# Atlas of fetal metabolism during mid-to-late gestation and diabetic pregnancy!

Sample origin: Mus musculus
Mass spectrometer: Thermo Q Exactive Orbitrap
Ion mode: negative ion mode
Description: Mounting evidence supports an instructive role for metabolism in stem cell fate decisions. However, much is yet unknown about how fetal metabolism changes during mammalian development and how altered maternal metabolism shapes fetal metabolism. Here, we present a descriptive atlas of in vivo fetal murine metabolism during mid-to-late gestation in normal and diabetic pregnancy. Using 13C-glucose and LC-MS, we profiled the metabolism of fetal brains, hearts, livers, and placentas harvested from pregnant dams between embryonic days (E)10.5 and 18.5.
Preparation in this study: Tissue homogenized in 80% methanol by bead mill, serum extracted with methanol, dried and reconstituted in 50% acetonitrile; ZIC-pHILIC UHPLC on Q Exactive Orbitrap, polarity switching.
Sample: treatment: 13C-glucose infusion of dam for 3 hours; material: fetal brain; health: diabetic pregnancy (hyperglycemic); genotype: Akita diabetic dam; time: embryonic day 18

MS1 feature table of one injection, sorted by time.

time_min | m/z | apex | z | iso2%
12.39 | 159.5264 | 3.4e6 | 2 | -
12.39 | 641.1309 | 2.7e6 | 1 | 9
12.39 | 240.0508 | 1.0e6 | 1 | -
12.39 | 216.0505 | 6.1e5 | 1 | -
12.39 | 419.9870 | 5.7e5 | 1 | -
12.39 | 110.0232 | 2.6e5 | 1 | -
12.39 | 111.0074 | 2.5e5 | 1 | -
12.55 | 494.1732 | 3.2e5 | 1 | 4
12.66 | 173.1033 | 5.4e6 | 1 | 1
12.66 | 131.0813 | 3.9e5 | 1 | -
12.72 | 194.9050 | 7.2e5 | - | -
12.77 | 195.0854 | 5.9e5 | 1 | -
12.83 | 116.9273 | 6.4e5 | - | -
12.88 | 172.9569 | 1.3e6 | - | -
13.05 | 187.1191 | 3.6e5 | 1 | -
13.82 | 238.8913 | 6.6e5 | - | -
14.05 | 318.8576 | 5.0e5 | - | -
14.35 | 94.9793 | 1.5e6 | - | -
14.59 | 94.9917 | 3.2e5 | - | -
14.95 | 101.0595 | 2.5e5 | - | -
15.48 | 94.9917 | 4.3e5 | - | -
16.12 | 94.9917 | 4.5e5 | - | -
16.19 | 122.9663 | 6.7e5 | - | -
16.53 | 400.8672 | 2.2e6 | 1 | 1
16.53 | 334.8957 | 1.3e6 | 1 | 2
16.53 | 347.8853 | 9.4e5 | 1 | -
16.53 | 367.8814 | 8.6e5 | 1 | -
16.53 | 612.7955 | 6.4e5 | 1 | -
16.53 | 440.8597 | 5.5e5 | 1 | 9
16.53 | 824.7245 | 4.5e5 | 1 | 5
16.53 | 506.8311 | 4.3e5 | 1 | -
16.53 | 718.7600 | 3.1e5 | 1 | -
16.53 | 665.7776 | 2.7e5 | - | -
16.59 | 294.9032 | 1.5e6 | 1 | 2
16.59 | 312.9138 | 3.9e5 | 1 | -
16.59 | 559.8133 | 2.6e5 | - | -
16.64 | 228.9312 | 2.7e6 | 1 | 1
16.64 | 144.9742 | 2.5e6 | 1 | 1
16.64 | 206.9490 | 1.4e6 | 1 | -
16.64 | 408.8543 | 3.3e5 | - | -
16.64 | 80.0104 | 3.3e5 | - | -
16.64 | 272.9214 | 2.9e5 | - | -
16.64 | 171.9593 | 2.5e5 | - | -
16.70 | 100.9843 | 1.3e7 | 1 | 1
16.70 | 122.9663 | 8.6e6 | 1 | 1
16.70 | 188.9383 | 4.6e6 | 1 | 1
16.70 | 166.9563 | 3.3e6 | 1 | 1
16.70 | 184.9667 | 2.6e6 | 1 | 2
16.70 | 140.9769 | 2.3e6 | - | -
16.70 | 162.9590 | 1.2e6 | - | -
16.70 | 355.8723 | 2.9e5 | - | -
16.75 | 310.8772 | 7.0e5 | - | -
16.75 | 416.8413 | 6.7e5 | - | -
16.75 | 350.8695 | 4.7e5 | - | -
16.82 | 244.9053 | 1.3e6 | - | -
16.82 | 432.8150 | 5.0e5 | - | -
16.82 | 366.8434 | 3.4e5 | - | -
16.87 | 204.9124 | 3.8e6 | 1 | 6
16.87 | 154.9142 | 1.1e6 | - | -
16.87 | 326.8509 | 5.8e5 | - | -
16.87 | 448.7891 | 3.0e5 | - | -
16.93 | 138.9402 | 6.1e6 | 1 | 5
16.93 | 182.9304 | 3.5e6 | 1 | 7
16.93 | 200.9410 | 1.2e6 | 1 | 8
16.93 | 260.8794 | 1.1e6 | - | -
16.93 | 156.9508 | 8.5e5 | - | -
16.93 | 342.8248 | 5.3e5 | - | -
16.93 | 304.8692 | 3.6e5 | - | -
16.99 | 72.9683 | 6.7e6 | - | -
16.99 | 220.8865 | 5.1e6 | 1 | 13
16.99 | 282.8872 | 3.8e5 | - | -
16.99 | 116.9242 | 2.6e5 | - | -
17.04 | 276.8532 | 1.1e6 | 1 | 23
17.04 | 320.8429 | 8.3e5 | - | -
17.04 | 358.7989 | 5.6e5 | - | -
17.04 | 116.9917 | 3.9e5 | - | -
17.04 | 116.9719 | 3.7e5 | - | -
17.04 | 420.7993 | 3.4e5 | - | -
17.10 | 116.9582 | 2.9e7 | 1 | 7
17.10 | 160.9483 | 1.1e7 | 1 | 7
17.10 | 198.9044 | 8.3e6 | 1 | 14
17.10 | 72.9684 | 7.7e6 | - | -
17.10 | 236.8606 | 6.9e6 | 1 | 20
17.10 | 154.9143 | 5.8e6 | 1 | 14
17.10 | 139.9743 | 2.3e6 | - | -
17.10 | 95.9844 | 2.0e6 | 1 | 7
17.10 | 336.8170 | 1.4e6 | 1 | 30
17.10 | 216.9150 | 1.4e6 | 1 | 15
17.10 | 298.8611 | 1.1e6 | 1 | 20
17.10 | 260.9053 | 1.0e6 | 1 | 15
17.10 | 292.8273 | 7.5e5 | - | -
17.10 | 74.9665 | 5.6e5 | - | -
17.10 | 254.8712 | 5.1e5 | - | -
17.10 | 436.7730 | 4.8e5 | 1 | 33
17.10 | 172.9249 | 4.7e5 | - | -
17.10 | 374.7727 | 3.6e5 | - | -
17.10 | 398.8171 | 3.0e5 | - | -
17.16 | 116.9440 | 3.3e5 | - | -
17.16 | 116.9921 | 3.3e5 | - | -
17.56 | 101.0595 | 3.0e5 | - | -
18.08 | 204.9125 | 3.5e5 | 1 | 7
18.20 | 94.9917 | 5.9e5 | - | -
18.55 | 94.9917 | 6.2e5 | - | -
18.73 | 122.9663 | 2.5e5 | - | -
19.62 | 94.9917 | 6.6e5 | - | -
20.09 | 94.9917 | 6.9e5 | - | -
20.39 | 94.9917 | 6.8e5 | - | -
20.62 | 250.9473 | 3.2e5 | - | -
21.27 | 94.9917 | 6.7e5 | - | -
21.27 | 172.9693 | 3.0e5 | - | -
21.85 | 94.9917 | 6.7e5 | - | -
22.60 | 90.9700 | 2.7e5 | - | -
22.66 | 156.9420 | 2.6e5 | - | -
22.88 | 94.9916 | 3.9e5 | - | -
22.99 | 172.9568 | 1.1e6 | - | -
23.10 | 94.9792 | 2.1e6 | - | -
23.99 | 135.9438 | 5.2e5 | - | -
24.11 | 128.9956 | 4.1e5 | - | -
24.54 | 94.9792 | 1.9e6 | - | -
25.02 | 128.9956 | 4.0e5 | - | -
25.38 | 94.9792 | 1.6e6 | - | -
26.16 | 128.9956 | 4.0e5 | - | -
